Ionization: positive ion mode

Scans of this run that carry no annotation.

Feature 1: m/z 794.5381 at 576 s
794.5375 ... 100 / 792.5576 ... 15 / 792.8800 ... 15 / 117.0917 ... 7 / 791.5419 ... 7 / 792.0504 ... 6 / 166.1259 ... 5 / 302.2054 ... 5 / 737.5151 ... 5 / 735.4839 ... 4

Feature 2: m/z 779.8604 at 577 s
779.8603 ... 100 / 775.8566 ... 9 / 175.1332 ... 7 / 777.8846 ... 6 / 117.0939 ... 6 / 778.2090 ... 5 / 776.5129 ... 4 / 206.1435 ... 4 / 778.1681 ... 4 / 563.3803 ... 4

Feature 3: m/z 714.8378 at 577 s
711.4737 ... 100 / 711.8082 ... 71 / 711.1486 ... 53 / 712.1477 ... 42 / 117.0901 ... 39 / 108.0875 ... 38 / 389.2506 ... 38 / 714.8293 ... 36 / 621.4167 ... 35 / 712.4999 ... 29

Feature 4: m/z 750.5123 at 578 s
750.5104 ... 100 / 746.8398 ... 38 / 748.5216 ... 16 / 117.0904 ... 15 / 701.4810 ... 14 / 746.5007 ... 14 / 115.0757 ... 10 / 175.1329 ... 10 / 747.1797 ... 9 / 215.1409 ... 9

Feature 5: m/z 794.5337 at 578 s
794.5324 ... 100 / 792.5533 ... 12 / 792.8832 ... 8 / 791.5534 ... 5 / 87.0433 ... 4 / 740.8405 ... 4 / 735.8347 ... 4 / 790.5455 ... 4 / 117.0938 ... 3 / 591.3795 ... 3

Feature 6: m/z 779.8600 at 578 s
779.8598 ... 100 / 778.2199 ... 8 / 777.8661 ... 4 / 175.1332 ... 3 / 731.1628 ... 3 / 776.5370 ... 3 / 117.0901 ... 3 / 777.5403 ... 3 / 775.8553 ... 3 / 730.8187 ... 3

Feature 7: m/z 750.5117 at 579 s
750.5081 ... 100 / 746.5059 ... 18 / 748.5098 ... 9 / 746.8339 ... 8 / 730.8265 ... 7 / 701.7931 ... 5 / 87.0449 ... 5 / 175.1329 ... 5 / 747.5169 ... 5 / 264.1830 ... 5

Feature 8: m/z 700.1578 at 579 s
697.4727 ... 100 / 697.1394 ... 76 / 696.8092 ... 70 / 99.0811 ... 57 / 233.1801 ... 43 / 108.0848 ... 39 / 505.3347 ... 33 / 621.4175 ... 33 / 697.8040 ... 30 / 679.4713 ... 29

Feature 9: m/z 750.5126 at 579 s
750.5096 ... 100 / 746.5062 ... 13 / 748.5230 ... 9 / 748.8513 ... 8 / 746.8421 ... 7 / 117.0904 ... 7 / 747.5061 ... 6 / 115.0746 ... 5 / 175.1342 ... 5 / 233.1733 ... 5

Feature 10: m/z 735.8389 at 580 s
735.8337 ... 100 / 732.1520 ... 45 / 731.8279 ... 39 / 732.5010 ... 31 / 682.4766 ... 17 / 569.3768 ... 16 / 716.1592 ... 15 / 682.1181 ... 11 / 733.5281 ... 11 / 716.8192 ... 10

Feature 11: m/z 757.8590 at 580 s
701.8124 ... 100 / 701.4786 ... 92 / 702.1483 ... 76 / 754.8288 ... 56 / 702.4839 ... 35 / 755.1696 ... 24 / 447.3042 ... 20 / 233.8148 ... 19 / 117.0933 ... 18 / 755.8317 ... 18

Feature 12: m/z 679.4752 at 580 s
677.1170 ... 100 / 676.7938 ... 82 / 677.4540 ... 69 / 247.8326 ... 54 / 117.0904 ... 49 / 447.2927 ... 36 / 244.1646 ... 34 / 677.7861 ... 33 / 467.3102 ... 28 / 233.1718 ... 26

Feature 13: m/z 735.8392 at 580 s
735.8333 ... 100 / 732.1642 ... 40 / 117.0912 ... 31 / 731.8289 ... 16 / 716.8122 ... 14 / 137.1089 ... 14 / 716.1542 ... 12 / 734.1779 ... 11 / 570.3885 ... 10 / 115.0749 ... 8

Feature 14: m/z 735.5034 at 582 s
735.4974 ... 100 / 731.8287 ... 33 / 731.4998 ... 27 / 732.5020 ... 22 / 732.1626 ... 15 / 233.1764 ... 9 / 733.8422 ... 7 / 157.1225 ... 6 / 526.3394 ... 6 / 682.4619 ... 6

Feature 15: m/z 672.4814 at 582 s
668.7896 ... 100 / 175.1333 ... 67 / 669.1290 ... 52 / 108.0862 ... 37 / 668.4614 ... 36 / 302.2112 ... 33 / 99.0804 ... 32 / 215.1439 ... 32 / 117.0901 ... 29 / 505.3349 ... 27

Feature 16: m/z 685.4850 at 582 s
682.4635 ... 100 / 682.1308 ... 73 / 682.7947 ... 53 / 117.0898 ... 30 / 233.1747 ... 27 / 683.1323 ... 22 / 108.0869 ... 15 / 447.2990 ... 11 / 215.1476 ... 11 / 505.3321 ... 11

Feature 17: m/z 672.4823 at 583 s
117.0902 ... 100 / 108.0865 ... 68 / 668.7849 ... 68 / 137.1059 ... 54 / 273.1904 ... 42 / 447.2938 ... 35 / 215.1500 ... 34 / 175.1330 ... 32 / 670.9538 ... 32 / 99.0793 ... 31

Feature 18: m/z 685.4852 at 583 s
682.4630 ... 100 / 682.1353 ... 73 / 682.7966 ... 67 / 175.1313 ... 26 / 389.2470 ... 23 / 233.1744 ... 23 / 683.4621 ... 23 / 679.4642 ... 23 / 117.0928 ... 22 / 244.1647 ... 21

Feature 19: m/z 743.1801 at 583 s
686.7961 ... 100 / 687.1395 ... 90 / 740.4901 ... 66 / 687.4726 ... 54 / 740.1609 ... 49 / 175.1325 ... 46 / 686.4630 ... 46 / 741.4947 ... 44 / 741.5396 ... 44 / 687.8008 ... 35

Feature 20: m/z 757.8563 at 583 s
701.8071 ... 100 / 701.4790 ... 72 / 702.4854 ... 46 / 754.5178 ... 37 / 702.1490 ... 36 / 117.0897 ... 35 / 755.1776 ... 34 / 754.8346 ... 29 / 700.7928 ... 26 / 755.5236 ... 22

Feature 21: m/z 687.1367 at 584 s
687.1357 ... 100 / 175.1323 ... 4 / 215.1454 ... 4 / 117.0910 ... 4 / 108.0857 ... 4 / 233.1746 ... 3 / 685.4599 ... 3 / 186.1248 ... 3 / 247.8286 ... 2 / 621.4196 ... 2

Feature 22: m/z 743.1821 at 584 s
687.1342 ... 100 / 686.8027 ... 58 / 687.4686 ... 54 / 687.8038 ... 33 / 740.1474 ... 30 / 686.1360 ... 22 / 740.8436 ... 22 / 467.3051 ... 21 / 233.1718 ... 21 / 740.5039 ... 21

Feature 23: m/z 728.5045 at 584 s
725.8156 ... 100 / 725.4806 ... 96 / 726.1538 ... 75 / 99.0799 ... 51 / 726.4847 ... 41 / 467.3025 ... 38 / 389.2588 ... 38 / 621.4103 ... 29 / 409.2634 ... 27 / 496.3318 ... 25

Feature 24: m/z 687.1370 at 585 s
687.1355 ... 100 / 117.0907 ... 4 / 685.4758 ... 4 / 305.8713 ... 2 / 215.1459 ... 2 / 175.1328 ... 2 / 685.1509 ... 2 / 679.4663 ... 2 / 186.1249 ... 2 / 233.1753 ... 2

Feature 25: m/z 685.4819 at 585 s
682.4612 ... 100 / 682.1298 ... 90 / 682.7991 ... 71 / 117.0913 ... 46 / 157.1234 ... 40 / 505.3265 ... 38 / 683.1328 ... 36 / 447.2903 ... 35 / 215.1479 ... 31 / 195.1442 ... 29

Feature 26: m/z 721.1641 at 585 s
721.1566 ... 100 / 717.4922 ... 29 / 717.1589 ... 21 / 719.4943 ... 19 / 667.7836 ... 18 / 717.8158 ... 17 / 718.7181 ... 17 / 117.0896 ... 13 / 718.9922 ... 13 / 701.4818 ... 13

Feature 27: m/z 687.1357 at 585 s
687.1351 ... 100 / 117.0907 ... 3 / 267.1774 ... 2 / 685.4418 ... 2 / 679.4657 ... 2 / 621.4182 ... 2 / 186.1246 ... 2 / 563.3842 ... 1 / 685.1382 ... 1 / 175.1323 ... 1

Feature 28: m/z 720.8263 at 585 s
720.8223 ... 100 / 717.1567 ... 77 / 717.4931 ... 39 / 716.8207 ... 31 / 701.8143 ... 16 / 717.8214 ... 16 / 175.1338 ... 15 / 719.0156 ... 13 / 117.0886 ... 12 / 701.4821 ... 11

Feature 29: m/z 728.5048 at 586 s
725.4847 ... 100 / 725.8157 ... 81 / 726.4933 ... 58 / 726.1559 ... 52 / 117.0899 ... 40 / 726.0160 ... 34 / 447.2938 ... 28 / 453.2899 ... 27 / 621.4123 ... 27 / 157.1227 ... 27

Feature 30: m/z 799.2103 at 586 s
799.2072 ... 100 / 795.2026 ... 36 / 795.5438 ... 22 / 794.8630 ... 20 / 797.5593 ... 17 / 117.0887 ... 13 / 686.8004 ... 12 / 794.5378 ... 12 / 505.3322 ... 11 / 750.5201 ... 8
